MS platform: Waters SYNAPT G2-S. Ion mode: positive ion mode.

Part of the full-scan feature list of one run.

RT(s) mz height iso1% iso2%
60 114.091 1.4e3 - -
60 208.170 7.4e2 - -
60 836.236 5.1e2 - -
60 225.006 4.5e2 - -
61 687.200 1.2e3 43 -
61 362.369 9.5e2 - -
61 355.069 7.2e2 - -
61 169.068 6.1e2 - -
62 304.299 2.1e3 - -
62 155.053 1.7e3 - -
62 550.627 9.4e2 - -
62 138.044 7.9e2 - -
62 158.096 7.2e2 - -
62 133.076 5.4e2 - -
62 277.118 5.4e2 - -
62 220.097 5.1e2 - -
62 388.392 4.8e2 - -
62 221.090 4.7e2 - -
62 762.218 4.5e2 - -
62 237.185 4.0e2 - -
62 113.034 4.0e2 - -
63 282.119 1.6e3 - -
63 192.102 1.4e3 - -
63 209.092 8.4e2 - -
63 300.917 7.7e2 - -
63 132.052 6.3e2 - -
63 295.116 5.8e2 - -
63 233.129 4.6e2 - -
63 325.953 4.5e2 - -
63 141.075 4.4e2 - -
63 137.071 4.3e2 - -
63 203.081 4.0e2 - -
64 458.471 2.2e3 30 -
64 611.182 1.7e3 - -
64 112.087 1.6e3 - -
64 834.240 1.5e3 67 -
64 310.077 1.0e3 - -
64 225.123 6.8e2 - -
64 313.130 5.9e2 - -
64 251.064 5.4e2 - -
64 121.076 4.6e2 - -
64 196.169 4.4e2 - -
64 272.111 4.3e2 - -
64 231.113 4.2e2 - -
64 260.185 4.2e2 - -
64 111.044 4.2e2 - -
64 268.117 4.0e2 - -
65 514.533 2.1e3 43 -
65 160.096 1.8e3 - -
65 612.180 1.2e3 45 -
65 255.134 1.0e3 - -
65 251.102 9.8e2 - -
65 536.163 7.7e2 - -
65 212.091 6.9e2 - -
65 284.943 6.3e2 - -
65 218.078 5.9e2 - -
65 126.066 5.8e2 - -
65 487.504 5.8e2 - -
65 186.076 4.4e2 - -
65 275.128 4.3e2 - -
65 230.101 4.0e2 - -
67 292.152 2.0e3 - -
67 154.086 1.9e3 - -
67 125.047 1.6e3 - -
67 180.087 1.4e3 - -
67 146.071 1.2e3 - -
67 324.120 1.1e3 - -
67 155.118 9.3e2 - -
67 260.125 9.2e2 - -
67 228.123 8.4e2 - -
67 396.086 7.3e2 - -
67 142.098 6.7e2 - -
67 156.113 6.7e2 - -
67 113.071 5.9e2 - -
67 325.141 5.0e2 - -
67 537.164 5.0e2 - -
67 323.109 4.6e2 - -
67 262.107 4.5e2 - -
67 423.198 4.2e2 - -
68 266.019 1.8e3 - -
68 335.100 1.5e3 - -
68 267.077 1.3e3 - -
68 282.107 1.0e3 - -
68 365.112 8.0e2 - -
68 240.122 7.2e2 - -
68 157.097 7.1e2 - -
68 349.137 7.1e2 - -
68 253.062 6.8e2 - -
68 178.098 6.5e2 - -
68 439.228 6.2e2 - -
68 193.072 6.0e2 - -
68 330.107 5.8e2 - -
68 281.051 5.7e2 - -
68 449.101 5.7e2 - -
68 327.178 5.1e2 - -
68 283.073 4.9e2 - -
68 332.065 4.5e2 - -
68 461.104 3.9e2 - -
69 228.063 1.7e3 - -
69 455.202 8.7e2 - -
69 369.114 8.1e2 - -
69 250.044 8.0e2 - -
69 403.137 7.9e2 - -
69 387.161 7.2e2 - -
69 345.130 7.1e2 - -
69 252.084 6.4e2 - -
69 237.135 6.4e2 - -
69 387.140 6.3e2 - -
69 331.127 5.6e2 - -
69 316.091 5.2e2 - -
69 380.094 3.9e2 - -
70 308.126 1.5e3 - -
70 251.162 1.3e3 - -
70 197.092 9.8e2 - -
70 403.134 8.2e2 - -
70 185.081 6.7e2 - -
70 253.154 6.2e2 - -
70 417.132 5.8e2 - -
70 311.125 5.3e2 - -
70 330.110 5.2e2 - -
70 509.048 5.0e2 - -
70 319.102 4.1e2 - -
71 281.992 2.0e3 - -
71 175.126 1.6e3 - -
71 329.193 1.4e3 - -
71 325.089 1.2e3 25 -
71 385.089 1.1e3 - -
71 265.079 9.9e2 - -
71 149.071 8.1e2 - -
71 341.062 7.6e2 - -
71 309.109 6.8e2 - -
71 375.257 6.4e2 - -
71 248.114 6.2e2 - -
71 339.084 5.9e2 - -
71 319.106 5.7e2 - -
71 397.088 5.3e2 - -
71 314.040 4.4e2 - -
71 164.082 4.3e2 - -
71 302.067 4.1e2 - -
72 429.188 1.1e3 - -
72 413.213 9.1e2 - -
72 346.080 6.8e2 - -
72 240.119 6.6e2 - -
72 250.026 5.1e2 - -
72 293.154 4.2e2 - -
73 355.099 1.4e3 - -
73 343.115 1.1e3 - -
73 327.140 9.3e2 - -
73 172.040 8.8e2 - -
73 280.096 7.2e2 - -
73 339.104 6.5e2 - -
73 281.147 5.2e2 - -
73 289.032 5.0e2 - -
74 345.166 8.4e2 - -
74 373.125 6.7e2 - -
74 357.149 6.3e2 - -
74 198.075 5.3e2 - -
74 323.106 4.6e2 - -
74 133.101 4.2e2 - -
75 371.145 5.7e2 - -
75 355.173 4.9e2 - -
75 315.139 4.5e2 - -
76 251.091 1.3e3 - -
76 236.118 7.0e2 - -
76 304.060 6.9e2 - -
76 302.064 5.3e2 - -
76 265.140 4.8e2 - -
77 120.055 1.3e3 - -
77 293.136 7.2e2 - -
77 260.127 6.0e2 - -
77 275.124 4.9e2 - -
77 273.089 4.0e2 - -
78 287.144 5.9e2 - -
78 290.118 4.8e2 - -
78 259.096 4.4e2 - -
79 243.065 1.2e3 - -
79 283.051 9.2e2 - -
79 251.149 9.1e2 - -
79 367.077 6.6e2 - -
79 365.108 6.3e2 - -
79 351.105 5.3e2 - -
79 215.069 4.7e2 - -
79 381.129 4.2e2 - -
80 187.123 8.9e2 - -
83 371.073 1.2e3 - -
83 226.068 1.2e3 - -
83 111.092 6.2e2 - -
83 343.150 4.6e2 - -
83 156.081 4.5e2 - -
84 134.071 1.0e3 - -
84 212.103 9.3e2 - -
84 322.067 6.0e2 - -
84 268.005 5.5e2 - -
84 290.077 5.4e2 - -
85 299.952 1.9e3 - -
85 170.092 1.0e3 - -
85 326.136 7.5e2 - -
85 240.122 7.1e2 - -
85 155.102 6.6e2 - -
85 249.108 6.6e2 - -
85 273.094 6.6e2 - -
85 242.102 6.3e2 - -
85 265.123 6.1e2 - -
85 317.098 4.9e2 - -
85 172.133 4.8e2 - -
85 208.110 4.6e2 - -
85 473.083 4.5e2 - -
86 283.978 1.2e3 - -
86 153.102 8.1e2 - -
86 216.064 7.2e2 - -
86 304.090 6.7e2 - -
86 336.103 6.4e2 - -
86 331.078 6.0e2 - -
86 138.091 6.0e2 - -
86 285.074 5.2e2 - -
86 323.108 4.9e2 - -
86 350.085 4.7e2 - -
86 320.065 4.5e2 - -
87 246.133 2.2e3 24 -
87 246.023 2.2e3 - -
87 248.102 1.8e3 - -
87 329.156 1.1e3 - -
87 200.107 1.1e3 - -
87 195.076 1.1e3 - -
87 413.120 1.0e3 - -
87 295.151 9.9e2 - -
87 211.107 9.4e2 - -
87 300.084 9.2e2 - -
87 228.123 9.1e2 - -
87 374.120 8.7e2 - -
87 123.079 8.4e2 - -
87 172.097 7.9e2 - -
87 387.162 7.4e2 - -
87 227.101 7.2e2 - -
87 284.092 7.1e2 - -
87 299.159 6.4e2 - -
87 131.088 6.0e2 - -
87 223.093 5.8e2 - -
87 234.085 5.6e2 - -
87 297.166 5.4e2 - -
87 240.161 5.1e2 - -
87 195.113 4.8e2 - -
87 194.154 4.8e2 - -
87 389.157 4.8e2 - -
87 271.047 4.8e2 - -
87 282.134 4.7e2 - -
87 306.050 4.5e2 - -
87 373.183 4.4e2 - -
87 190.107 4.3e2 - -
87 229.065 4.0e2 - -
88 282.110 2.1e3 30 -
88 372.237 1.7e3 26 -
88 409.182 1.4e3 41 -
88 170.081 1.4e3 - -
88 270.077 1.3e3 - -
88 267.137 1.2e3 - -
88 303.134 1.2e3 - -
88 179.082 9.9e2 - -
88 427.171 9.7e2 - -
88 283.074 8.3e2 - -
88 214.107 7.8e2 - -
88 165.103 7.0e2 - -
88 370.959 7.0e2 - -
88 308.085 6.9e2 - -
88 167.106 6.7e2 - -
88 417.117 6.6e2 - -
88 229.154 6.2e2 - -
88 249.069 6.1e2 - -
88 272.092 5.7e2 - -
88 176.107 5.7e2 - -
88 423.199 4.8e2 - -
88 354.985 4.8e2 - -
88 309.178 4.2e2 - -
88 119.086 4.0e2 - -
88 322.128 3.9e2 - -
89 324.059 2.2e3 - -
89 317.214 1.7e3 - -
89 425.156 1.6e3 29 -
89 212.128 1.5e3 - -
89 248.148 1.3e3 - -
89 196.097 1.0e3 - -
89 210.076 9.7e2 - -
89 212.163 9.3e2 - -
89 268.300 9.0e2 - -
89 224.128 8.9e2 - -
89 186.088 8.7e2 - -
89 279.093 8.6e2 - -
89 237.148 8.4e2 - -
89 397.145 8.4e2 - -
89 175.087 8.3e2 - -
89 270.094 8.3e2 - -
89 301.125 8.0e2 - -
89 301.212 7.9e2 - -
89 239.103 7.8e2 - -
89 411.197 6.8e2 - -
89 286.051 6.5e2 - -
89 119.035 6.5e2 - -
89 302.196 6.4e2 - -
89 114.091 6.2e2 - -
89 207.117 5.8e2 - -
89 211.143 5.8e2 - -
89 281.151 5.8e2 - -
89 190.134 5.8e2 - -
89 439.172 5.3e2 - -
89 225.126 5.3e2 - -
89 309.148 5.1e2 - -
89 204.123 5.1e2 - -
89 417.127 5.1e2 - -
89 147.044 5.0e2 - -
89 145.101 4.8e2 - -
89 216.102 4.7e2 - -
89 254.138 4.6e2 - -
89 279.156 4.3e2 - -
89 240.085 4.2e2 - -
89 169.133 4.0e2 - -
90 257.113 1.7e3 22 -
90 244.117 1.7e3 - -
90 122.024 1.5e3 - -
90 151.123 1.5e3 - -
90 112.076 1.3e3 - -
90 173.092 1.2e3 - -
90 166.086 1.2e3 - -
90 207.149 1.1e3 - -
90 134.096 1.0e3 - -
90 550.626 9.1e2 - -
90 192.138 9.0e2 - -
90 163.075 7.6e2 - -
90 205.098 7.0e2 - -
90 250.144 6.9e2 - -
90 279.136 6.7e2 - -
90 272.111 6.7e2 - -
90 133.101 6.7e2 - -
90 181.087 6.2e2 - -
90 123.117 6.0e2 - -
90 219.137 6.0e2 - -
90 238.106 5.7e2 - -
90 195.149 5.4e2 - -
90 159.007 5.3e2 - -
90 158.082 5.2e2 - -
90 195.101 5.2e2 - -
90 150.066 5.2e2 - -
90 215.102 4.8e2 - -
90 200.091 4.7e2 - -
90 109.076 4.7e2 - -
90 229.119 4.6e2 - -
90 259.096 4.6e2 - -
90 179.070 4.4e2 - -
90 326.195 4.3e2 - -
90 321.167 4.2e2 - -
90 260.185 4.2e2 - -
90 224.090 4.2e2 - -
90 249.147 4.2e2 - -
90 239.175 3.9e2 - -
91 109.101 1.4e3 - -
91 284.331 1.4e3 - -
91 269.105 1.3e3 - -
91 197.103 1.2e3 - -
91 262.110 1.1e3 - -
91 137.059 1.1e3 - -
91 283.107 9.9e2 - -
91 310.077 9.6e2 - -
91 226.179 8.4e2 - -
91 208.133 8.2e2 - -
91 138.055 8.2e2 - -
91 207.114 7.9e2 - -
91 245.127 7.2e2 - -
91 178.123 6.2e2 - -
91 164.071 6.2e2 - -
91 198.112 6.1e2 - -
91 143.032 5.9e2 - -
91 253.155 5.7e2 - -
91 168.077 5.4e2 - -
91 122.047 5.3e2 - -
91 303.119 4.6e2 - -
91 123.054 4.1e2 - -
92 140.053 1.6e3 - -
92 240.268 1.5e3 - -
92 760.218 1.4e3 41 24
92 133.043 1.2e3 - -
92 156.102 1.0e3 - -
92 251.102 8.6e2 - -
92 143.082 8.2e2 - -
92 519.111 8.0e2 - -
92 127.123 7.5e2 - -
92 255.075 7.5e2 - -
92 154.061 6.7e2 - -
92 106.029 6.5e2 - -
92 208.107 6.2e2 - -
92 281.050 5.8e2 - -
92 194.129 5.6e2 - -
92 388.393 4.9e2 - -
92 126.022 4.6e2 - -
92 186.149 4.5e2 - -
92 332.114 4.3e2 - -
92 298.200 4.2e2 - -
93 190.086 2.1e3 - -
93 486.502 1.8e3 - -
93 180.138 8.9e2 - -
93 344.152 8.2e2 - -
93 137.066 7.4e2 - -
